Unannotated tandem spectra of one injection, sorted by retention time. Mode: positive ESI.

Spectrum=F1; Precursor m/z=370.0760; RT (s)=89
Ion m/z|intensity
45.031|50
89.055|100
107.092|50
116.028|50
132.099|50
133.084|50
162.043|100
202.026|50
219.058|50
220.074|50
261.015|50
289.105|50
324.327|50
352.303|50

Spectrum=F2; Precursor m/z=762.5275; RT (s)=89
Ion m/z|intensity
86.095|3
124.995|2
184.070|100
184.887|2
185.076|42
186.080|8
186.097|2
378.253|2
378.270|3
378.286|3
385.252|2
385.266|2
385.282|3
385.310|2
621.474|3
621.506|3
719.458|2
760.140|2
760.183|2
760.222|2
760.249|2

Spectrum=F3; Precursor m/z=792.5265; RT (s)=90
Ion m/z|intensity
184.076|100
416.003|9
651.532|34
651.550|34
733.491|5
762.560|9
762.575|9
762.591|5
762.645|9

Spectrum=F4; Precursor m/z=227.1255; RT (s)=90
Ion m/z|intensity
67.054|100
77.038|50
93.072|50
94.064|50
96.078|100
111.087|50
121.097|50
150.054|50
152.059|50
181.065|50

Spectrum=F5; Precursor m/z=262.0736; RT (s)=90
Ion m/z|intensity
41.039|2
42.032|1
43.058|5
44.048|4
44.052|1
45.037|4
56.052|2
57.069|15
58.063|2
70.067|21
71.087|7
84.048|1
85.998|1
86.053|1
86.063|1
86.097|4
87.041|1
88.077|38
98.062|1
102.040|4
102.088|38
122.075|2
130.035|2
132.102|2
146.117|2
150.112|2
156.051|2
156.178|6
170.077|18
170.101|2
174.184|2
175.027|2
184.044|2
200.197|100
214.219|13
244.224|6

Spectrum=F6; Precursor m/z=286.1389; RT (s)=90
Ion m/z|intensity
44.049|5
57.070|9
59.048|5
61.026|5
71.085|5
84.053|9
85.026|5
109.068|5
109.079|5
111.079|5
115.031|5
136.084|18
150.068|5
154.055|5
154.070|14
154.095|100
160.095|5
166.103|5
187.118|5
215.087|5
215.106|9
232.111|5
243.088|14
243.112|5
257.113|9
268.264|5
268.305|9

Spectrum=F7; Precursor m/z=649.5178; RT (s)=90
Ion m/z|intensity
649.504|50
649.526|100
649.547|50

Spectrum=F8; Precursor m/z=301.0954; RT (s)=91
Ion m/z|intensity
45.033|14
46.035|5
61.011|5
63.005|5
89.063|14
90.059|5
97.023|5
98.029|5
133.092|5
136.062|100
137.064|24
137.079|19
253.257|5
253.281|5
265.275|5
283.269|5

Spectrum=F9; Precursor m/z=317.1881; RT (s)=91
Ion m/z|intensity
57.069|100
214.175|100
299.278|100
299.325|100

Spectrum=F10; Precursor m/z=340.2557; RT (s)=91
Ion m/z|intensity
87.040|50
208.050|50
227.156|50
322.235|50
330.315|50
330.340|100

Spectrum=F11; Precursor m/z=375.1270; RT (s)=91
Ion m/z|intensity
43.017|100
74.063|33
115.036|33
116.046|33
243.092|67
243.105|33
327.328|33
327.356|67
357.112|33
357.130|33

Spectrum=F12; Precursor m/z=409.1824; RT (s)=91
Ion m/z|intensity
169.014|100
217.064|100

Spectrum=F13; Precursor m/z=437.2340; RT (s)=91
Ion m/z|intensity
169.027|100

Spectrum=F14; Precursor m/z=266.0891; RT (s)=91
Ion m/z|intensity
59.046|33
70.064|33
71.012|33
72.040|33
73.043|33
87.041|67
88.080|67
122.064|33
134.065|67
136.054|100
209.039|33
209.055|33
224.022|33
225.085|33

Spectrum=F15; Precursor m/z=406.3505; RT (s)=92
Ion m/z|intensity
57.067|2
132.099|2
132.109|2
146.111|2
212.233|2
256.260|7
300.289|31
317.113|2
344.321|31
388.331|5
406.347|100

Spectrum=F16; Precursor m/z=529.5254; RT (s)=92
Ion m/z|intensity
122.069|40
256.258|60
256.276|40
284.297|40
300.301|20
312.317|20
330.317|20
330.343|40
408.275|20
408.303|20
529.529|100

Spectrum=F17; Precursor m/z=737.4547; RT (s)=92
Ion m/z|intensity
160.047|48
217.182|16
335.095|16
335.129|32
560.381|16
560.411|16
719.455|100
719.482|64

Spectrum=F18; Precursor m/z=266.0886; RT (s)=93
Ion m/z|intensity
43.019|25
57.067|50
70.062|25
72.039|25
73.047|25
87.043|25
98.057|25
100.074|25
134.073|50
136.058|100
136.069|75
167.065|25
225.075|25
256.254|25
257.267|25

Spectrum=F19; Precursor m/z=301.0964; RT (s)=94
Ion m/z|intensity
45.035|16
46.035|4
56.045|4
61.006|4
61.012|4
63.007|12
64.007|4
67.051|4
69.068|4
77.017|4
89.059|41
90.063|8
97.030|12
105.012|4
119.029|4
134.085|8
136.058|100
137.056|85
138.053|4
138.071|8
139.069|4
147.018|4
168.114|4
169.120|4
182.061|4
253.275|8
265.271|4
267.011|4
283.272|8
283.281|4

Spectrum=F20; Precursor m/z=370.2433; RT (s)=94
Ion m/z|intensity
45.032|100
57.034|33
89.064|100
90.051|33
91.054|33
115.034|33
116.063|33
133.084|67
152.066|33
157.071|33
162.036|33
163.026|33
163.044|100
203.042|33
218.063|33
219.065|67
220.058|33
261.013|33
261.085|33
266.272|33
272.073|33
272.091|33
293.092|33
324.272|33
324.335|67
343.109|33
352.319|67

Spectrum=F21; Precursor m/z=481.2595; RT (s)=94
Ion m/z|intensity
481.265|100
481.299|14

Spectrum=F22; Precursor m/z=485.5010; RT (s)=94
Ion m/z|intensity
256.258|100
284.285|18
284.304|9
400.012|9
485.504|18

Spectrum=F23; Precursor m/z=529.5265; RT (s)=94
Ion m/z|intensity
122.070|100
256.256|100
256.278|67
511.514|33

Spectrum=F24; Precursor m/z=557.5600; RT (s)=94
Ion m/z|intensity
122.072|33
256.269|49
284.273|16
284.301|16
300.298|16
529.541|16
557.566|100

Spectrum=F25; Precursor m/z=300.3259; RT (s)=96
Ion m/z|intensity
45.035|5
63.006|7
77.021|3
83.084|1
89.064|10
94.038|1
97.030|4
105.014|2
119.040|2
133.083|4
136.061|100
137.062|12
138.066|7
147.028|1
168.114|1
282.274|1
282.291|1
300.329|2

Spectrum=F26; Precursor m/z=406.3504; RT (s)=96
Ion m/z|intensity
70.067|3
132.099|3
136.049|3
146.117|3
176.122|3
256.251|3
256.271|5
300.283|32
344.320|30
388.355|3
406.346|100

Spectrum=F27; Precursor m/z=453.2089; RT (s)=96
Ion m/z|intensity
133.087|100
134.090|100
240.145|100
300.283|100
417.351|100

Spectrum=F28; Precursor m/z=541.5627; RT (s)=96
Ion m/z|intensity
89.061|6
133.081|6
256.249|29
284.292|29
284.311|12
284.313|12
312.324|35
328.206|6
399.000|6
481.311|6
541.569|100

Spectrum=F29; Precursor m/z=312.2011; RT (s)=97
Ion m/z|intensity
59.048|33
69.070|100
71.083|33
87.039|33
89.055|67
91.051|33
95.084|33
130.086|33
133.083|33
136.062|67
149.016|33
182.057|100
195.062|33
232.094|33
267.066|33
294.058|33

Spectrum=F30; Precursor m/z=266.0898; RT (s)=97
Ion m/z|intensity
43.052|50
59.049|50
136.059|100
256.260|50

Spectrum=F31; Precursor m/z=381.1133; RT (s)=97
Ion m/z|intensity
61.012|8
89.057|8
97.030|17
136.059|100
161.126|8
307.083|8

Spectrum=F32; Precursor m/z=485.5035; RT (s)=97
Ion m/z|intensity
256.262|100
284.273|4
284.296|8

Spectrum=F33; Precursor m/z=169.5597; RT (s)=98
Ion m/z|intensity
65.038|1
66.041|1
77.037|8
78.032|1
79.057|6
80.047|2
81.044|1
81.056|2
82.063|1
94.060|2
95.067|1
96.077|1
106.062|7
123.063|3
124.073|6
134.060|100
135.066|1
151.061|1
152.071|13

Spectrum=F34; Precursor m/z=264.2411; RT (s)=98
Ion m/z|intensity
88.075|25
90.076|25
100.076|25
101.052|25
102.090|50
109.096|25
170.071|50
170.080|25
200.201|50
201.070|25
201.198|50
202.206|100
202.226|25
207.024|25
218.086|25
222.086|25
264.239|50

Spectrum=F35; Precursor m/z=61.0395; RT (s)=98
Ion m/z|intensity
43.030|3
44.014|100

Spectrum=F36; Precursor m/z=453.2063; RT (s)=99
Ion m/z|intensity
45.032|100
89.057|100
133.078|100
435.348|100
436.346|100

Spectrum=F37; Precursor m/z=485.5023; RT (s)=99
Ion m/z|intensity
228.233|4
256.260|100
284.297|6
400.020|2

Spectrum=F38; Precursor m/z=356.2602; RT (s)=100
Ion m/z|intensity
58.065|2
62.056|2
81.039|3
95.086|3
109.029|6
115.058|3
136.066|3
142.076|11
152.054|3
153.000|16
154.002|8
154.013|3
170.062|6
180.066|3
181.057|5
181.068|6
182.066|3
188.030|3
197.065|8
198.069|6
232.079|3
248.055|3
256.085|3
257.079|3
258.106|8
261.019|36
261.219|3
262.028|100
264.050|2
272.079|3
272.091|3
273.077|3
273.105|5
274.092|18
275.096|5
356.262|3

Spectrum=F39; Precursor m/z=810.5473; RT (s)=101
Ion m/z|intensity
56.045|4
86.095|4
88.072|4
184.044|4
184.076|100
185.071|4
242.232|4
242.253|18
262.056|13
290.255|4
627.497|4
627.549|4
673.479|4
725.531|9
725.565|9
725.592|4
751.425|4
751.467|9
751.483|9
751.537|9
752.473|4

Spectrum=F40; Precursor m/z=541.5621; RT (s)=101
Ion m/z|intensity
45.035|27
89.051|13
89.063|27
133.084|27
134.088|13
136.059|27
136.069|13
177.099|13
228.229|13
256.269|100
283.040|13
284.174|13
284.290|67
286.039|13
298.077|13
299.091|13
312.336|90
312.356|13
327.194|13
328.191|27
328.206|13
339.342|13
340.337|13
340.363|27
399.018|27
399.040|27

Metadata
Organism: Homo sapiens
Instrument: ABI Sciex 6600 TripleTOF
This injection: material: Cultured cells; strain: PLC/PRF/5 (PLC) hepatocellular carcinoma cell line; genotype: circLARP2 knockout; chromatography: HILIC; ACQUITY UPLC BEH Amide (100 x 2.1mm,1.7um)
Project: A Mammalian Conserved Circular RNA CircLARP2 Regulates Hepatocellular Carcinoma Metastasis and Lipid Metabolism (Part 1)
